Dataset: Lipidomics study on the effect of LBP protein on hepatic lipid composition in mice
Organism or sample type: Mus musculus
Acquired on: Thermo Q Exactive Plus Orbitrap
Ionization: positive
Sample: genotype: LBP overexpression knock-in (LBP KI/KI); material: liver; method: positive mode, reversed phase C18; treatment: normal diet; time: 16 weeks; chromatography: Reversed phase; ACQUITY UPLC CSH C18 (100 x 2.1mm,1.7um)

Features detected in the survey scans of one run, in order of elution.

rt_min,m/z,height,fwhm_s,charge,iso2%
15.36,1490.9201,3.3e5,5,1,-
15.36,1469.9400,3.0e5,5,-,-
15.36,945.7014,2.7e5,5,-,-
15.36,1007.7742,1.8e5,5,-,-
15.36,789.6834,1.2e5,8,-,-
15.36,884.7808,1.1e5,39,-,-
15.36,873.6887,1.0e5,5,-,-
15.36,886.7962,1.0e5,29,-,-
15.38,369.3530,7.4e5,5,1,-
15.38,940.7424,5.5e5,5,1,-
15.38,365.1070,4.7e5,88,-,-
15.38,510.5634,3.0e5,5,-,-
15.38,249.1860,3.0e5,74,-,-
15.38,681.6054,1.9e5,5,-,-
15.38,999.7907,1.9e5,8,-,-
15.38,998.7924,1.6e5,12,-,-
15.38,920.8275,1.3e5,13,-,-
15.40,890.7276,7.0e5,17,1,-
15.40,814.6959,6.5e5,8,1,-
15.40,690.7887,5.1e5,6,-,-
15.40,864.7115,4.5e5,8,-,-
15.40,628.5550,3.5e5,307,-,-
15.40,267.2331,1.8e5,244,-,-
15.40,385.3381,1.1e5,79,-,-
15.40,997.7954,1.1e5,8,-,-
15.40,265.2538,9.8e4,69,-,-
15.43,840.7114,1.9e6,7,1,27
15.43,1493.9446,1.5e6,8,1,46
15.43,908.7959,9.2e5,8,1,29
15.43,895.7564,7.4e5,8,1,-
15.43,1487.9368,6.7e5,6,1,-
15.43,366.7474,5.3e5,6,2,-
15.43,337.2750,5.0e5,7,-,-
15.43,366.9981,4.6e5,6,-,-
15.43,936.8235,4.5e5,10,1,-
15.43,1012.8387,4.3e5,6,1,-
15.43,1551.1050,4.3e5,6,1,-
15.43,617.5168,4.2e5,6,-,-
15.43,1494.4499,3.5e5,7,1,-
15.43,1027.8575,3.4e5,6,-,-
15.43,1026.8550,3.3e5,7,-,-
15.43,1503.9043,3.2e5,7,1,-
15.43,1509.9178,2.8e5,8,1,52
15.43,210.1345,2.7e5,11,-,-
15.43,1537.0897,2.7e5,4,-,-
15.43,934.8108,2.5e5,10,1,-
15.43,906.8529,2.5e5,14,1,-
15.43,983.7852,2.3e5,9,1,-
15.43,758.5727,2.3e5,8,-,-
15.43,210.0805,2.2e5,11,-,-
15.43,236.1687,2.1e5,11,-,-
15.43,1525.8860,2.1e5,7,1,-
15.43,870.7472,1.9e5,7,-,-
15.43,362.2915,1.8e5,58,-,-
15.43,882.8431,1.7e5,21,-,-
15.43,1505.4383,1.6e5,7,2,-
15.43,828.7121,1.5e5,14,-,-
15.43,760.5881,1.4e5,7,-,-
15.43,1524.8838,1.2e5,6,-,-
15.43,290.2702,1.1e5,28,-,-
15.43,544.4236,1.1e5,53,-,-
15.43,201.1130,1.0e5,20,-,-
15.43,316.2494,1.0e5,25,-,-
15.43,302.3066,1.0e5,39,-,-
15.43,225.1134,1.0e5,188,-,-
15.43,371.3174,9.8e4,68,-,-
15.43,323.2230,9.7e4,50,-,-
15.43,297.1711,9.7e4,244,-,-
15.43,265.0047,9.2e4,83,-,-
15.45,738.6646,8.7e5,7,1,27
15.45,1515.9310,5.1e5,10,1,45
15.45,712.6485,2.9e5,11,1,-
15.45,301.5414,2.7e5,10,-,-
15.45,330.3015,1.6e5,57,-,-
15.45,263.2017,1.4e5,42,-,-
15.45,358.2602,1.2e5,11,-,-
15.45,385.2965,9.7e4,190,-,-
15.45,302.2340,8.8e4,176,-,-
15.48,1019.7866,9.2e5,6,-,-
15.48,1013.7052,5.8e5,6,-,-
15.48,692.6014,2.6e5,7,-,-
15.48,908.8679,2.3e5,14,1,-
15.48,743.6200,2.2e5,7,-,-
15.48,693.6038,2.1e5,6,-,-
15.48,634.5438,1.9e5,13,-,-
15.48,848.7732,1.3e5,11,-,-
15.48,297.2075,1.1e5,303,-,-
15.48,530.4083,9.4e4,183,-,-
15.50,947.7145,1.8e6,14,1,-
15.50,666.5856,2.7e5,6,-,-
15.50,878.7270,2.4e5,9,1,-
15.50,301.5483,1.8e5,10,-,-
15.50,227.2016,1.1e5,71,-,-
15.50,907.7574,1.0e5,7,-,-
15.52,764.6798,1.3e6,7,1,26
15.52,1497.9812,1.0e6,7,1,45
15.52,625.5226,9.4e5,7,1,-
15.52,769.6351,7.2e5,7,1,-
15.52,1475.9909,7.2e5,13,1,38
15.52,963.6872,4.3e5,11,1,-
15.52,1517.0291,3.4e5,8,1,42
15.52,1519.9574,3.2e5,9,1,-
15.52,819.7290,3.1e5,15,-,-
15.52,923.7725,1.8e5,21,-,-
15.52,904.7439,1.7e5,18,-,-
15.52,1541.9483,1.6e5,9,-,-
15.52,1543.9569,1.2e5,6,-,-
15.55,790.6957,1.5e6,17,1,-
15.55,811.6256,2.0e5,11,1,-
15.55,647.5066,1.6e5,6,-,-
15.55,797.6588,1.5e5,11,-,-
15.55,947.7759,1.5e5,13,-,-
15.55,1018.7912,1.2e5,6,-,-
15.55,344.2294,1.0e5,61,-,-
15.55,875.7939,1.0e5,11,-,-
15.57,1456.0163,2.2e5,4,-,-
15.57,370.3329,9.1e4,9,-,-
15.57,239.2258,8.8e4,24,-,-
15.59,533.5292,1.7e6,6,1,-
15.59,1156.3349,1.1e6,6,1,67
15.59,1155.3331,8.3e5,6,-,-
15.59,921.6988,5.7e5,7,1,-
15.59,1171.3477,3.9e5,6,1,-
15.59,311.1276,1.1e5,14,-,-
15.59,351.2546,9.2e4,13,-,-
15.59,345.8990,9.0e4,8,-,-
15.62,816.7115,2.1e6,17,1,-
15.62,821.6670,1.5e6,11,1,17
15.62,226.9526,4.4e5,17,-,-
15.62,896.7452,3.1e5,10,1,-
15.62,837.6410,2.8e5,10,1,-
15.62,930.7591,1.5e5,11,1,-
15.62,356.9109,9.1e4,6,-,-
15.64,220.9355,1.7e5,24,-,-
15.64,864.7676,1.6e5,24,1,-
15.64,216.9238,1.6e5,11,-,-
15.64,413.2682,1.4e5,38,-,-
15.64,277.9113,1.2e5,11,-,-
15.64,278.8944,1.0e5,8,-,-
15.64,609.4560,9.6e4,10,-,-
15.64,372.8835,8.6e4,10,-,-
15.66,795.6513,8.6e5,14,1,-
15.66,288.9231,4.0e5,17,-,-
15.66,883.7785,1.7e5,42,-,-
15.66,859.6826,1.3e5,7,-,-
15.66,232.1173,9.0e4,10,-,-
15.69,847.6823,2.0e6,10,1,-
15.69,994.7909,1.9e6,6,1,-
15.69,996.8033,1.7e6,8,1,-
15.69,989.7044,1.1e6,6,1,-
15.69,999.7466,1.0e6,6,1,-
15.69,845.6672,7.1e5,7,1,-
15.69,818.7232,6.2e5,20,-,-
15.69,863.6569,4.0e5,8,1,-
15.69,887.6567,3.2e5,7,1,-
15.69,861.6404,1.4e5,10,-,-
15.69,1039.8585,1.4e5,6,-,-
15.69,1421.9520,1.3e5,6,-,-
15.69,623.5064,1.2e5,6,-,-
15.69,271.1552,1.0e5,21,-,-
15.71,871.6829,1.4e6,7,1,-
15.71,1447.9667,1.1e6,7,1,-
15.71,1416.9952,3.0e5,10,1,45
15.71,846.7495,1.4e5,20,-,-
15.71,397.3119,1.1e5,18,-,-
15.71,242.1217,1.0e5,15,-,-
15.73,573.4905,9.0e5,10,1,-
15.73,947.7149,8.6e5,6,-,-
15.73,1425.9844,7.5e5,7,1,39
15.73,890.7840,6.2e5,25,1,-
15.73,575.5060,4.9e5,8,1,-
15.73,872.7631,3.9e5,13,-,-
15.73,912.8069,3.1e5,14,1,-
15.73,854.7274,2.8e5,17,-,-
15.73,881.7466,2.3e5,10,-,-
15.73,917.8005,2.1e5,14,-,-
15.73,392.2895,1.9e5,152,-,-
15.73,927.8234,1.6e5,6,-,-
15.73,909.8711,1.5e5,20,-,-
15.73,974.8801,1.1e5,20,-,-
15.73,572.4913,1.1e5,201,-,-
15.73,436.3442,1.0e5,21,-,-
15.76,1495.9607,1.1e6,7,1,-
15.76,913.6724,6.7e5,15,1,-
15.76,976.8354,5.3e5,7,1,-
15.76,938.8227,4.9e5,8,1,-
15.76,1517.9459,4.6e5,8,1,-
15.76,962.8231,4.5e5,7,1,-
15.76,882.7560,2.2e5,10,-,-
15.76,1505.9220,2.2e5,7,1,-
15.76,916.8003,2.1e5,14,-,-
15.76,759.2263,1.4e5,28,-,-
15.76,249.2224,1.3e5,68,-,-
15.76,907.8558,1.2e5,7,-,-
15.78,939.6876,1.7e6,7,1,-
15.78,988.8381,1.3e6,5,1,-
15.78,1002.8537,1.1e6,7,1,31
15.78,898.7793,8.0e5,10,1,-
15.78,960.7933,5.4e5,8,1,-
15.78,229.6858,4.5e5,5,-,-
15.78,959.7862,3.8e5,8,-,-
15.78,229.9366,3.1e5,4,-,-
15.78,778.6949,3.0e5,8,-,-
15.78,1489.9511,2.9e5,7,1,-
15.78,229.6929,2.7e5,7,-,-
15.78,259.1552,1.9e5,152,-,-
15.78,367.2503,1.9e5,10,-,-
15.78,886.7520,1.8e5,5,-,-
15.78,1507.4563,1.8e5,5,-,-
15.78,474.3814,1.7e5,340,-,-
15.78,1553.1223,1.6e5,5,-,-
15.78,236.1684,1.6e5,11,-,-
15.78,217.1822,1.5e5,5,-,-
15.78,253.1809,1.4e5,94,-,-
15.78,230.1761,1.3e5,69,-,-
15.78,297.1708,1.2e5,14,-,-
15.80,1499.9963,1.0e6,7,1,48
15.80,627.5384,1.0e6,8,-,-
15.80,1478.0136,8.9e5,8,1,33
15.80,1020.8068,8.8e5,5,1,-
15.80,925.7977,4.6e5,7,-,-
15.80,804.7106,4.2e5,6,1,-
15.80,1521.9769,3.0e5,8,1,56
15.80,1048.8299,2.7e5,6,1,-
15.80,298.2472,2.5e5,258,-,-
15.80,708.5158,1.6e5,39,-,-
15.80,357.3016,1.3e5,73,-,-
15.80,381.3168,1.3e5,62,-,-
15.80,264.1969,1.1e5,17,-,-
15.80,293.1759,1.1e5,17,-,-
15.80,296.2596,9.4e4,25,-,-
15.82,383.3186,1.4e5,109,-,-
15.82,544.4599,1.3e5,42,-,-
15.82,394.3542,1.3e5,24,-,-
15.82,202.1081,1.2e5,7,-,-
15.82,809.6669,1.2e5,11,-,-
15.82,253.1447,1.1e5,206,-,-
15.85,1014.8543,1.5e6,6,1,30
15.85,1028.8697,1.4e6,6,1,-
15.85,986.8042,6.9e5,6,-,-
15.85,236.1897,5.4e5,6,-,-
15.85,985.8009,4.8e5,6,-,-
15.85,980.2826,1.1e5,29,-,-
15.85,982.2818,1.1e5,35,-,-
15.87,830.7278,9.1e5,7,1,19
15.87,835.6822,4.3e5,5,-,-
15.87,532.3871,1.6e5,67,-,-
15.87,452.3966,1.5e5,68,-,-
15.87,227.2014,1.3e5,19,-,-
15.89,863.6963,4.9e5,4,-,-
15.89,254.2489,1.0e5,18,-,-
15.89,345.8990,1.0e5,8,-,-
15.89,297.2072,1.0e5,8,-,-
15.92,1230.3526,1.5e6,6,1,80
15.92,989.7042,1.3e6,6,1,53
15.92,1022.8211,1.2e6,7,1,-
15.92,1229.3514,1.1e6,6,-,-
15.92,1015.7209,7.8e5,6,1,37
15.92,1244.3659,6.2e5,6,-,-
15.92,304.8955,2.2e5,22,-,-
15.92,771.6138,2.2e5,14,1,-
15.92,237.2224,2.0e5,97,-,-
15.92,211.1338,1.9e5,66,-,-
15.92,885.7916,1.8e5,33,-,-
15.92,954.8429,1.5e5,14,-,-
15.92,300.2179,1.1e5,11,-,-
15.92,265.2536,1.0e5,10,-,-
15.94,889.6722,9.1e5,8,1,24
15.94,550.5945,7.9e5,6,-,-
15.94,329.2698,1.7e5,13,-,-
15.94,232.1170,1.2e5,10,-,-
15.94,268.1999,1.1e5,7,-,-
15.97,769.5992,1.5e5,8,-,-
15.97,270.2438,1.4e5,47,-,-
15.97,277.9112,1.1e5,8,-,-
15.99,766.6958,1.8e6,6,1,16
15.99,771.6505,8.4e5,6,-,-
15.99,740.6797,4.3e5,7,1,-
15.99,861.6994,3.1e5,14,1,-
15.99,888.7184,2.7e5,13,-,-
15.99,929.7381,2.1e5,11,-,-
15.99,1471.9576,1.8e5,10,-,-
15.99,311.1275,1.4e5,11,-,-
16.01,932.7738,1.6e6,7,1,-
16.01,718.8197,1.3e6,4,-,-
16.01,911.7144,1.2e6,6,1,-
16.01,953.7495,8.1e5,7,1,-
16.01,856.7429,7.2e5,18,-,-
16.01,937.7298,6.1e5,7,-,-
16.01,813.6411,3.2e5,6,1,-
16.01,1419.0119,2.3e5,7,1,-
16.01,290.1611,1.5e5,339,-,-
16.01,355.2493,1.1e5,13,-,-
16.01,540.4492,1.1e5,8,-,-
16.04,1445.0270,1.1e6,10,1,32
16.04,839.6563,1.0e6,7,1,-
16.04,960.8042,3.3e5,7,-,-
16.04,862.7909,3.2e5,7,-,-
16.04,1428.0006,2.8e5,7,1,-
16.04,1519.9613,2.7e5,11,1,-
16.04,283.2643,1.7e5,57,-,-
16.04,578.5248,1.5e5,21,-,-
16.06,1475.9960,1.3e6,8,1,48
16.06,1454.0151,8.1e5,8,1,40
16.06,902.8203,7.8e5,8,1,25
16.06,888.8065,7.4e5,8,1,-
16.06,1002.7660,5.5e5,10,-,-
16.06,1449.9826,5.3e5,8,1,-
16.06,1497.9748,4.7e5,7,1,-
16.06,490.3763,2.3e5,63,-,-
16.06,859.7575,2.3e5,11,-,-
16.06,373.2965,1.5e5,90,-,-
16.06,907.8536,1.3e5,14,-,-
16.06,343.2491,1.2e5,13,-,-
16.06,201.1130,1.1e5,27,-,-
16.06,312.2544,1.1e5,211,-,-
16.08,997.8090,1.7e6,8,-,-
16.08,865.6724,1.4e6,11,1,27
16.08,991.7209,6.3e5,5,1,-
16.08,917.6908,5.4e5,13,-,-
16.08,1502.0124,3.9e5,7,1,-
16.08,1726.4205,2.9e5,7,1,-
16.08,1480.0308,2.8e5,6,-,-
16.08,959.7925,2.3e5,7,-,-
16.08,516.4284,2.2e5,271,-,-
16.08,551.5059,2.1e5,53,-,-
16.08,958.7888,2.1e5,10,-,-
16.08,269.2486,1.9e5,64,-,-
16.08,502.3767,1.8e5,69,-,-
16.08,241.1810,1.7e5,151,-,-
16.08,532.4231,1.6e5,17,-,-
16.08,278.2207,1.6e5,49,-,-
16.08,263.2017,1.3e5,15,-,-
16.08,295.2643,1.3e5,54,-,-
16.08,262.0512,1.2e5,14,-,-
16.08,209.1182,1.1e5,12,-,-
16.10,914.8221,1.8e6,8,1,18
16.10,928.8360,1.6e6,9,1,20
16.10,694.6172,1.2e6,5,1,15
16.10,892.7995,1.1e6,7,1,-
16.10,1497.0595,9.3e5,8,1,58
16.10,965.7035,7.3e5,5,-,-
16.10,866.7838,6.1e5,6,1,-
16.10,211.1822,4.8e5,9,-,-
16.10,886.7906,4.3e5,9,-,-
16.10,627.5381,4.2e5,8,-,-
16.10,918.8158,3.8e5,8,1,-
16.10,936.7922,3.5e5,14,-,-
16.10,438.3809,3.0e5,60,-,-
16.10,211.4331,3.0e5,8,-,-
16.10,211.1885,2.9e5,8,-,-
16.10,629.5565,2.7e5,15,-,-
16.10,722.6481,2.6e5,8,-,-
16.10,1676.4058,2.4e5,5,1,-
16.10,826.7805,2.3e5,11,-,-
16.10,424.3650,2.1e5,23,-,-
16.10,388.2557,2.0e5,30,-,-
16.10,344.2291,1.9e5,24,-,-
16.10,241.1444,1.9e5,87,-,-
16.10,570.4601,1.8e5,118,-,-
16.10,385.3381,1.6e5,6,-,-
16.10,212.4215,1.5e5,7,-,-
16.10,239.1499,1.2e5,10,-,-
16.13,1728.4356,7.0e5,9,1,59
16.13,573.4900,5.9e5,12,1,-
16.13,217.6928,5.7e5,11,-,-
16.13,1702.4208,5.7e5,8,1,-
16.13,885.7712,4.9e5,7,-,-
16.13,1752.4351,4.2e5,9,1,-
16.13,933.6724,3.6e5,5,-,-
16.13,217.9434,3.4e5,11,-,-
16.13,358.3694,2.9e5,12,-,-
16.13,218.9252,2.7e5,5,-,-
16.13,325.2386,2.6e5,36,-,-
16.13,546.4027,2.4e5,36,-,-
16.13,255.1966,2.0e5,12,-,-
16.13,275.2018,1.9e5,160,-,-
16.13,219.1758,1.8e5,21,-,-
16.13,827.7163,1.8e5,6,-,-
16.13,239.1652,1.6e5,69,-,-
16.13,290.2701,1.5e5,8,-,-
16.13,263.1652,1.3e5,53,-,-
16.13,687.2056,1.1e5,15,-,-
16.15,269.2274,7.0e5,5,-,-
16.15,960.6909,2.3e5,5,-,-
16.15,855.7414,2.2e5,24,-,-
16.15,217.1961,1.7e5,101,-,-
16.15,267.1599,1.6e5,30,-,-
16.17,915.6877,2.0e6,10,1,-
16.17,978.8503,1.0e6,14,1,-
16.17,927.8181,8.8e5,11,-,-
16.17,223.6861,6.2e5,9,-,-
16.17,887.7139,3.8e5,11,-,-
16.17,223.9370,3.7e5,12,-,-
16.17,223.6929,2.8e5,12,-,-
16.17,516.3922,2.6e5,31,-,-
16.17,399.3273,2.0e5,53,-,-
16.17,280.2646,1.5e5,91,-,-
16.17,401.3431,1.4e5,20,-,-
16.19,967.8561,1.8e6,7,-,-
